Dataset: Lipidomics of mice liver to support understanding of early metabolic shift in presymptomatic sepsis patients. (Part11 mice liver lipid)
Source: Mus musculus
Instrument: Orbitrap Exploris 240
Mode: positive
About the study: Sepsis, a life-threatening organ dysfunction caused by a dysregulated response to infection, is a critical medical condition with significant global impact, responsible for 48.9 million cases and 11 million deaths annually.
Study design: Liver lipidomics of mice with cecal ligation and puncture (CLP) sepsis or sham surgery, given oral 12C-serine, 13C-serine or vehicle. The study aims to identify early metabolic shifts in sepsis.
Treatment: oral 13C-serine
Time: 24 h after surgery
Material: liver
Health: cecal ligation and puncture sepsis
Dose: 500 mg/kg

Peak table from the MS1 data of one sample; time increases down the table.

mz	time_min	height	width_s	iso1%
848.513	2.01	3.3e5	3	-
526.288	2.01	2.6e5	4	-
227.175	2.01	2.1e5	5	-
518.369	2.02	1.1e6	3	36
574.432	2.02	8.5e5	4	40
546.400	2.02	8.0e5	3	-
523.324	2.02	4.3e5	3	-
367.194	2.02	3.8e5	3	-
435.182	2.02	3.7e5	3	-
539.298	2.02	2.5e5	4	-
496.420	2.02	2.3e5	7	-
512.416	2.03	1.9e5	26	-
415.237	2.04	2.0e5	3	-
270.315	2.05	1.6e5	3	-
285.221	2.07	5.2e5	6	-
267.211	2.07	1.6e5	5	24
508.340	2.08	2.2e5	4	43
452.395	2.09	1.6e5	7	29
468.406	2.12	1.8e5	5	50
744.643	2.13	1.8e5	7	-
551.212	2.13	1.7e5	6	-
567.176	2.14	3.6e5	6	24
236.168	2.14	2.7e5	6	-
726.471	2.14	1.6e5	3	36
865.444	2.14	1.6e5	5	-
424.363	2.14	1.4e5	30	-
648.424	2.14	1.2e5	4	39
713.511	2.15	1.2e6	3	35
685.521	2.15	1.1e6	3	31
313.274	2.15	1.1e6	4	22
735.485	2.15	7.5e5	3	40
797.475	2.15	7.4e5	5	48
683.543	2.15	4.8e5	5	39
399.259	2.15	4.4e5	5	41
401.247	2.15	4.3e5	5	31
515.396	2.15	4.2e5	3	-
769.471	2.15	4.0e5	3	40
729.536	2.15	3.7e5	3	72
712.590	2.15	3.5e5	3	-
714.473	2.15	3.3e5	3	36
875.472	2.15	3.1e5	5	45
762.504	2.15	3.1e5	3	48
815.477	2.15	2.7e5	4	37
819.457	2.15	2.7e5	5	51
712.516	2.15	2.4e5	3	-
473.196	2.15	2.4e5	6	-
700.457	2.15	2.3e5	4	40
651.538	2.15	2.3e5	3	40
704.585	2.15	2.2e5	3	50
437.219	2.15	2.2e5	5	-
729.485	2.15	2.1e5	3	-
515.162	2.15	1.7e5	5	-
801.432	2.15	1.5e5	4	41
654.332	2.15	1.5e5	5	-
798.426	2.15	1.4e5	3	72
408.368	2.15	1.3e5	6	-
748.994	2.15	1.3e5	3	89
658.408	2.15	1.2e5	5	-
433.209	2.15	1.2e5	3	-
483.226	2.17	1.1e6	5	28
499.189	2.17	6.9e5	5	24
331.284	2.17	6.9e5	5	20
555.261	2.17	6.9e5	3	30
713.611	2.17	5.0e5	6	-
371.240	2.17	4.6e5	7	24
706.507	2.17	4.5e5	5	-
690.475	2.17	4.4e5	4	-
791.453	2.17	3.5e5	5	40
669.548	2.17	3.1e5	3	27
545.195	2.17	2.5e5	5	30
496.340	2.17	1.9e5	5	31
331.248	2.17	1.8e5	5	-
629.147	2.17	1.6e5	6	-
829.466	2.17	1.5e5	4	-
505.206	2.17	1.4e5	6	-
813.499	2.17	1.3e5	3	-
899.431	2.17	1.3e5	5	-
425.222	2.17	1.3e5	4	-
314.342	2.17	1.2e5	7	-
538.387	2.18	5.2e5	5	31
369.241	2.18	3.3e5	5	-
304.300	2.18	2.0e5	51	-
697.134	2.18	1.2e5	6	-
202.078	2.19	1.1e6	9	-
728.622	2.19	6.0e5	5	43
203.086	2.19	1.9e5	8	-
741.640	2.20	4.0e5	7	-
467.199	2.20	1.9e5	7	-
228.196	2.21	2.6e5	5	-
408.308	2.21	1.8e5	5	-
343.194	2.21	1.3e5	3	-
431.384	2.22	4.4e5	4	21
459.416	2.22	2.2e5	4	-
411.182	2.22	1.9e5	4	-
445.400	2.22	1.6e5	3	-
355.070	2.23	5.2e5	3	23
476.216	2.23	1.8e5	4	43
448.185	2.23	1.2e5	3	-
617.399	2.24	2.1e5	5	37
484.417	2.24	1.7e5	4	33
540.124	2.26	2.0e5	5	45
523.097	2.26	1.5e5	5	48
510.392	2.28	1.4e5	5	36
538.387	2.30	1.1e6	5	30
725.278	2.33	2.3e5	3	59
424.415	2.34	4.0e5	4	27
519.139	2.34	1.4e5	5	-
643.414	2.39	1.7e5	14	42
429.089	2.41	3.0e5	4	36
582.208	2.41	2.9e5	4	52
431.384	2.41	2.0e5	4	30
459.416	2.41	1.6e5	4	27
447.100	2.41	1.3e5	4	39
496.340	2.42	1.9e5	5	29
228.196	2.42	1.5e5	4	-
484.436	2.46	2.3e5	4	31
678.470	2.48	1.2e5	8	40
421.195	2.51	1.2e5	4	28
547.403	2.57	3.4e5	4	38
474.313	2.57	2.3e5	3	26
384.311	2.57	1.4e5	4	-
469.081	2.58	2.6e5	4	38
447.100	2.58	2.5e5	4	38
519.371	2.58	1.6e5	4	37
429.089	2.58	1.5e5	4	35
464.126	2.58	1.3e5	4	46
410.399	2.63	5.3e5	4	29
627.419	2.63	3.2e5	5	40
442.353	2.64	1.2e5	5	33
328.321	2.66	2.8e5	4	19
456.405	2.69	2.4e5	5	27
530.376	2.71	2.1e5	4	41
457.287	2.72	1.4e5	4	38
482.421	2.75	3.0e5	6	35
552.403	2.78	4.0e5	6	29
455.334	2.79	1.7e5	4	31
415.342	2.79	1.4e5	4	27
343.263	2.80	1.8e5	5	26
389.397	2.88	2.5e5	52	-
684.257	2.90	1.0e6	5	50
225.060	2.90	9.9e5	5	-
655.206	2.90	5.9e5	4	-
299.062	2.90	4.8e5	5	-
297.083	2.90	4.4e5	5	-
350.893	2.90	3.9e5	11	-
388.254	2.90	3.2e5	6	-
227.022	2.90	3.0e5	5	-
300.915	2.90	2.5e5	5	-
242.121	2.90	1.7e5	175	-
389.112	2.91	1.2e6	4	41
642.211	2.91	1.0e6	4	64
241.074	2.91	8.5e5	4	-
225.043	2.91	6.1e5	5	-
597.155	2.91	5.4e5	4	-
672.204	2.91	4.1e5	4	-
248.059	2.91	3.0e5	6	-
268.979	2.91	2.9e5	5	-
207.033	2.91	2.9e5	4	-
232.928	2.91	2.4e5	52	-
203.086	2.92	1.1e6	3	-
454.389	2.92	4.3e5	3	-
227.449	2.92	3.9e5	5	-
282.905	2.92	3.7e5	54	-
700.233	2.92	3.4e5	5	-
214.918	2.93	3.7e5	53	-
438.379	2.93	2.8e5	52	-
312.362	2.97	3.4e5	5	29
443.268	2.99	3.4e5	5	-
747.593	3.00	3.6e5	3	43
770.668	3.00	1.4e5	3	65
588.418	3.01	3.7e5	5	40
515.329	3.01	3.5e5	3	33
371.240	3.01	3.2e5	5	-
560.386	3.02	1.8e5	4	36
614.141	3.03	1.5e5	5	-
319.263	3.09	3.5e5	3	25
591.462	3.11	3.8e5	4	57
772.674	3.11	2.8e5	5	-
495.230	3.11	1.9e5	7	-
636.520	3.11	1.6e5	4	-
664.551	3.11	1.5e5	3	-
533.238	3.11	1.5e5	6	-
519.249	3.11	1.3e5	7	-
470.368	3.11	1.2e5	44	-
501.227	3.12	2.9e5	6	29
848.517	3.12	2.8e5	7	53
871.540	3.12	2.8e5	5	45
613.444	3.12	2.3e5	4	41
573.226	3.12	1.8e5	5	-
838.560	3.12	1.7e5	4	-
370.368	3.12	1.4e5	3	-
859.538	3.12	1.4e5	5	51
284.295	3.12	1.4e5	5	-
573.451	3.12	1.4e5	3	-
716.437	3.12	1.4e5	24	-
892.542	3.12	1.3e5	33	55
1020.698	3.12	1.3e5	6	-
640.478	3.12	1.2e5	5	-
408.368	3.12	1.2e5	25	-
460.259	3.12	1.2e5	5	-
